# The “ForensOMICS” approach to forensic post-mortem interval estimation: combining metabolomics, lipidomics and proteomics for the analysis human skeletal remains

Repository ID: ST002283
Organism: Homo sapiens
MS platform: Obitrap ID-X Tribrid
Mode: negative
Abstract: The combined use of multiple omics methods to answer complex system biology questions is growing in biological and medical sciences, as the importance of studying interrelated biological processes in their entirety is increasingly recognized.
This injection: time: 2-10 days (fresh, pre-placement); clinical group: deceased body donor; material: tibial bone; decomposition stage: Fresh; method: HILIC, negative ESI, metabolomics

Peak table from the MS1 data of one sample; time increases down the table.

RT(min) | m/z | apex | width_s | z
6.47 | 825.635 | 5.3e4 | 21 | -
6.47 | 884.651 | 4.1e4 | 19 | 1
6.47 | 477.342 | 3.5e4 | 52 | -
6.48 | 859.627 | 1.6e5 | 6 | 1
6.48 | 821.574 | 8.8e4 | 5 | 1
6.48 | 865.637 | 7.2e4 | 19 | -
6.48 | 1004.706 | 6.6e4 | 40 | -
6.48 | 874.512 | 5.0e4 | 9 | -
6.48 | 1081.482 | 4.5e4 | 9 | -
6.48 | 699.502 | 3.9e4 | 4 | -
6.48 | 561.393 | 3.8e4 | 7 | -
6.48 | 941.495 | 3.6e4 | 10 | -
6.49 | 439.352 | 4.6e4 | 50 | -
6.49 | 868.518 | 4.5e4 | 9 | -
6.50 | 717.528 | 1.2e5 | 7 | 1
6.50 | 633.507 | 5.8e4 | 8 | 1
6.50 | 639.445 | 4.1e4 | 5 | -
6.51 | 895.547 | 3.6e4 | 5 | -
6.53 | 885.603 | 1.5e5 | 8 | 1
6.53 | 877.597 | 7.2e4 | 6 | 1
6.53 | 760.555 | 6.0e4 | 5 | 1
6.53 | 753.512 | 5.1e4 | 9 | -
6.53 | 1149.889 | 3.9e4 | 7 | -
6.53 | 698.411 | 3.6e4 | 35 | -
6.53 | 854.596 | 3.5e4 | 8 | -
6.54 | 659.511 | 1.7e5 | 6 | 1
6.54 | 844.528 | 1.4e5 | 8 | 1
6.54 | 847.588 | 6.0e4 | 6 | -
6.54 | 953.590 | 4.9e4 | 8 | 1
6.54 | 912.515 | 4.7e4 | 9 | 1
6.55 | 726.522 | 5.9e4 | 6 | -
6.55 | 894.544 | 5.6e4 | 5 | -
6.55 | 738.559 | 3.6e4 | 8 | -
6.57 | 535.471 | 7.4e4 | 6 | 1
6.57 | 748.503 | 7.3e4 | 6 | -
6.57 | 813.587 | 4.6e4 | 8 | -
6.57 | 1067.715 | 3.5e4 | 7 | -
6.58 | 999.727 | 1.8e5 | 24 | 1
6.58 | 841.566 | 1.4e5 | 6 | 1
6.58 | 725.519 | 1.3e5 | 6 | -
6.58 | 815.600 | 6.3e4 | 11 | -
6.58 | 909.552 | 5.0e4 | 6 | 1
6.58 | 815.486 | 4.8e4 | 5 | -
6.59 | 451.377 | 9.5e4 | 5 | 1
6.59 | 755.560 | 6.6e4 | 7 | 1
6.59 | 933.662 | 4.2e4 | 31 | -
6.59 | 759.517 | 4.2e4 | 9 | 1
6.60 | 852.573 | 1.0e5 | 6 | 1
6.60 | 903.614 | 7.0e4 | 6 | 1
6.60 | 737.555 | 6.5e4 | 8 | -
6.60 | 613.422 | 5.6e4 | 6 | -
6.60 | 972.699 | 5.5e4 | 7 | -
6.60 | 864.655 | 5.4e4 | 7 | -
6.60 | 640.441 | 4.6e4 | 5 | -
6.60 | 671.500 | 4.4e4 | 6 | -
6.61 | 911.619 | 7.4e4 | 6 | 1
6.61 | 779.529 | 4.9e4 | 6 | -
6.61 | 724.607 | 4.7e4 | 8 | 1
6.61 | 1015.710 | 4.3e4 | 10 | -
6.62 | 1025.745 | 1.1e5 | 17 | 1
6.62 | 737.428 | 4.8e4 | 6 | -
6.62 | 667.513 | 4.3e4 | 6 | -
6.63 | 751.533 | 1.2e5 | 6 | 1
6.63 | 877.639 | 5.1e4 | 22 | -
6.63 | 843.516 | 4.9e4 | 8 | -
6.63 | 849.566 | 4.7e4 | 6 | 1
6.63 | 750.559 | 3.5e4 | 6 | -
6.64 | 775.531 | 1.3e5 | 7 | -
6.64 | 959.678 | 7.7e4 | 28 | 1
6.64 | 971.697 | 6.9e4 | 27 | -
6.64 | 653.461 | 5.4e4 | 8 | 1
6.64 | 985.741 | 5.2e4 | 22 | -
6.64 | 841.502 | 4.3e4 | 6 | -
6.65 | 559.344 | 1.6e5 | 36 | -
6.65 | 773.516 | 9.9e4 | 6 | 1
6.65 | 726.384 | 8.0e4 | 35 | -
6.65 | 697.408 | 6.3e4 | 37 | -
6.65 | 730.328 | 6.0e4 | 9 | -
6.65 | 696.503 | 5.4e4 | 7 | -
6.65 | 702.542 | 4.6e4 | 8 | -
6.65 | 983.679 | 3.9e4 | 11 | -
6.65 | 669.484 | 3.8e4 | 10 | -
6.65 | 903.653 | 3.8e4 | 42 | -
6.65 | 838.607 | 3.5e4 | 8 | -
6.66 | 889.674 | 6.6e4 | 13 | 1
6.66 | 873.667 | 4.4e4 | 8 | 1
6.66 | 837.602 | 3.8e4 | 6 | -
6.68 | 804.605 | 1.3e5 | 8 | -
6.68 | 1077.738 | 3.9e4 | 13 | -
6.69 | 517.298 | 5.3e4 | 20 | -
6.69 | 488.322 | 4.3e4 | 25 | -
6.69 | 412.121 | 4.2e4 | 18 | -
6.70 | 811.624 | 9.4e4 | 10 | 1
6.70 | 923.674 | 9.2e4 | 10 | 1
6.70 | 531.371 | 5.6e4 | 79 | -
6.70 | 1051.721 | 3.8e4 | 19 | 1
6.70 | 594.443 | 3.5e4 | 6 | -
6.71 | 829.617 | 1.7e5 | 5 | 1
6.71 | 938.531 | 1.6e5 | 6 | 1
6.71 | 801.546 | 1.5e5 | 14 | -
6.71 | 932.514 | 5.3e4 | 6 | 1
6.71 | 869.532 | 4.1e4 | 14 | -
6.72 | 1006.518 | 7.6e4 | 6 | 1
6.72 | 792.528 | 7.3e4 | 6 | 1
6.72 | 863.618 | 5.3e4 | 10 | 1
6.72 | 1035.726 | 5.1e4 | 10 | 1
6.72 | 769.537 | 4.2e4 | 11 | -
6.72 | 1000.501 | 4.0e4 | 6 | -
6.72 | 860.514 | 4.0e4 | 5 | -
6.72 | 854.520 | 3.7e4 | 6 | -
6.73 | 796.598 | 6.4e4 | 7 | -
6.73 | 1125.888 | 4.3e4 | 7 | -
6.73 | 1074.504 | 3.7e4 | 6 | -
6.74 | 859.586 | 4.3e4 | 20 | 1
6.74 | 1017.681 | 6.0e4 | 9 | -
6.74 | 508.471 | 4.2e4 | 4 | -
6.74 | 725.603 | 4.1e4 | 5 | -
6.74 | 806.581 | 3.6e4 | 17 | -
6.76 | 593.487 | 1.4e5 | 6 | 1
6.76 | 879.655 | 8.3e4 | 21 | -
6.76 | 598.503 | 6.2e4 | 6 | -
6.76 | 783.560 | 4.6e4 | 6 | -
6.76 | 446.261 | 3.9e4 | 14 | -
6.76 | 919.601 | 3.8e4 | 50 | -
6.76 | 377.299 | 3.6e4 | 12 | -
6.76 | 859.627 | 1.8e5 | 5 | 1
6.76 | 708.612 | 1.2e5 | 6 | 1
6.76 | 847.587 | 7.5e4 | 6 | -
6.76 | 853.635 | 5.8e4 | 25 | -
6.76 | 573.473 | 5.6e4 | 5 | -
6.76 | 733.438 | 4.4e4 | 48 | -
6.77 | 985.694 | 8.5e4 | 35 | -
6.77 | 848.630 | 7.3e4 | 13 | -
6.77 | 698.583 | 5.1e4 | 7 | -
6.78 | 1061.743 | 5.2e4 | 14 | -
6.78 | 905.628 | 5.0e4 | 5 | 1
6.79 | 757.559 | 9.1e4 | 14 | 1
6.79 | 896.560 | 9.0e4 | 4 | 1
6.79 | 943.683 | 5.4e4 | 31 | 1
6.79 | 584.487 | 4.3e4 | 5 | -
6.79 | 848.590 | 3.8e4 | 10 | -
6.80 | 885.604 | 1.4e5 | 6 | 1
6.80 | 369.157 | 1.4e5 | 184 | -
6.80 | 667.513 | 9.8e4 | 7 | 1
6.80 | 839.649 | 8.0e4 | 6 | -
6.80 | 734.532 | 4.7e4 | 6 | 1
6.80 | 878.660 | 4.4e4 | 24 | -
6.80 | 1015.510 | 4.2e4 | 6 | -
6.80 | 869.647 | 4.0e4 | 6 | -
6.80 | 1018.684 | 3.8e4 | 9 | -
6.81 | 1007.734 | 1.8e5 | 39 | -
6.81 | 739.549 | 1.3e5 | 6 | 1
6.81 | 847.627 | 1.2e5 | 13 | -
6.81 | 812.547 | 8.9e4 | 6 | -
6.81 | 875.524 | 3.9e4 | 6 | -
6.82 | 879.535 | 8.6e4 | 6 | 1
6.82 | 906.671 | 7.2e4 | 17 | -
6.82 | 807.537 | 5.0e4 | 6 | -
6.82 | 841.594 | 5.0e4 | 7 | -
6.82 | 771.575 | 4.5e4 | 15 | -
6.82 | 766.570 | 4.3e4 | 5 | -
6.83 | 689.554 | 1.2e5 | 7 | 1
6.83 | 953.540 | 1.0e5 | 7 | 1
6.83 | 1021.527 | 5.3e4 | 6 | 1
6.83 | 810.578 | 3.6e4 | 7 | -
6.84 | 941.591 | 9.8e4 | 6 | 1
6.84 | 911.619 | 8.8e4 | 7 | -
6.84 | 947.522 | 5.9e4 | 6 | -
6.84 | 813.551 | 5.1e4 | 7 | -
6.84 | 653.461 | 3.8e4 | 7 | -
6.84 | 1009.578 | 3.7e4 | 6 | -
6.84 | 655.361 | 3.5e4 | 36 | -
6.86 | 905.668 | 1.0e5 | 15 | -
6.86 | 863.563 | 8.3e4 | 7 | 1
6.86 | 799.532 | 4.4e4 | 6 | -
6.86 | 534.486 | 4.2e4 | 3 | -
6.86 | 761.516 | 3.8e4 | 6 | -
6.86 | 927.667 | 3.7e4 | 25 | -
6.87 | 619.503 | 1.7e5 | 5 | 1
6.87 | 841.637 | 5.5e4 | 11 | 1
6.87 | 795.556 | 3.6e4 | 8 | 1
6.87 | 1062.748 | 3.6e4 | 14 | -
6.87 | 912.621 | 4.6e4 | 5 | -
6.89 | 992.744 | 2.0e5 | 28 | -
6.89 | 681.529 | 1.8e5 | 6 | 1
6.89 | 903.613 | 7.7e4 | 6 | 1
6.89 | 739.536 | 6.7e4 | 5 | -
6.89 | 827.564 | 5.9e4 | 8 | -
6.89 | 714.506 | 4.7e4 | 5 | -
6.89 | 1059.728 | 4.6e4 | 14 | 1
6.89 | 674.501 | 4.0e4 | 4 | -
6.90 | 563.429 | 7.6e4 | 5 | 1
6.90 | 986.697 | 7.3e4 | 26 | -
6.90 | 1049.707 | 3.8e4 | 20 | -
6.90 | 867.611 | 3.6e4 | 11 | -
6.91 | 899.621 | 1.4e5 | 6 | 1
6.91 | 600.373 | 7.2e4 | 82 | 1
6.91 | 684.338 | 5.2e4 | 22 | -
6.91 | 967.606 | 4.4e4 | 7 | 1
6.91 | 983.680 | 4.2e4 | 7 | 1
